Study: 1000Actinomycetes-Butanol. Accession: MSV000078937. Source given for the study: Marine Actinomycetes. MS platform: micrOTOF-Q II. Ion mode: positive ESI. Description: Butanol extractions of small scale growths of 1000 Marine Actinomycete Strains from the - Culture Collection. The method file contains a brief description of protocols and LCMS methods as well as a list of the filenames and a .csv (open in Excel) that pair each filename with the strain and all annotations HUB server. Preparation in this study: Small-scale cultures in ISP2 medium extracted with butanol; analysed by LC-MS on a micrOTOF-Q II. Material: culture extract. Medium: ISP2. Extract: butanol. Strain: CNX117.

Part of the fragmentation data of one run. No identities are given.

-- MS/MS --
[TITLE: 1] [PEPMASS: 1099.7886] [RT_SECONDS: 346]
Product m/z  INTENSITY
313.1826  30
314.1852  4
553.3942  100
554.3967  30
555.3928  7
569.3829  4

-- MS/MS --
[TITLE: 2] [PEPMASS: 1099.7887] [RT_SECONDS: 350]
Product m/z  INTENSITY
313.1800  33
314.1825  6
553.3903  100
554.3906  26
555.3885  10
569.3698  9

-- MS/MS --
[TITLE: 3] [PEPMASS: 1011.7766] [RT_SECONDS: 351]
Product m/z  INTENSITY
313.1819  34
314.1843  8
481.3671  10
553.3897  100
554.3901  24
569.3826  5

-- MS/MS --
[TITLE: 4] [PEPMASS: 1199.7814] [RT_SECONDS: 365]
Product m/z  INTENSITY
921.5942  2
1197.7548  14
1199.7739  100

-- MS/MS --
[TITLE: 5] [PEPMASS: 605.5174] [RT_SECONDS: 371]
Product m/z  INTENSITY
299.2619  5
341.3105  4
603.4278  6
605.5132  100

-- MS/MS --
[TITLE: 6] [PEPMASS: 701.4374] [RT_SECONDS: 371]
Product m/z  INTENSITY
605.5131  4
631.5298  6
701.4353  100

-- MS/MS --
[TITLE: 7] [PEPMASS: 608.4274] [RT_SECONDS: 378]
Product m/z  INTENSITY
605.5093  16
606.5130  12
608.4225  100

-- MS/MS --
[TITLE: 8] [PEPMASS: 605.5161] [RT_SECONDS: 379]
Product m/z  INTENSITY
603.4180  10
605.5096  100

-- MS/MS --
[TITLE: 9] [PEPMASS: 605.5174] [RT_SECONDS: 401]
Product m/z  INTENSITY
603.4068  100

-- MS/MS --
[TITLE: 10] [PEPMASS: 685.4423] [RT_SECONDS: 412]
Product m/z  INTENSITY
619.5257  1
685.4365  100

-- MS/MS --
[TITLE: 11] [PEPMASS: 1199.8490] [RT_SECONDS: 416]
Product m/z  INTENSITY
537.3970  100
538.3997  31
539.3981  10
685.4368  26
686.4407  13

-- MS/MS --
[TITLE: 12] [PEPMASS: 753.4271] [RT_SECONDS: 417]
Product m/z  INTENSITY
685.4348  100
686.4402  48
687.4415  10
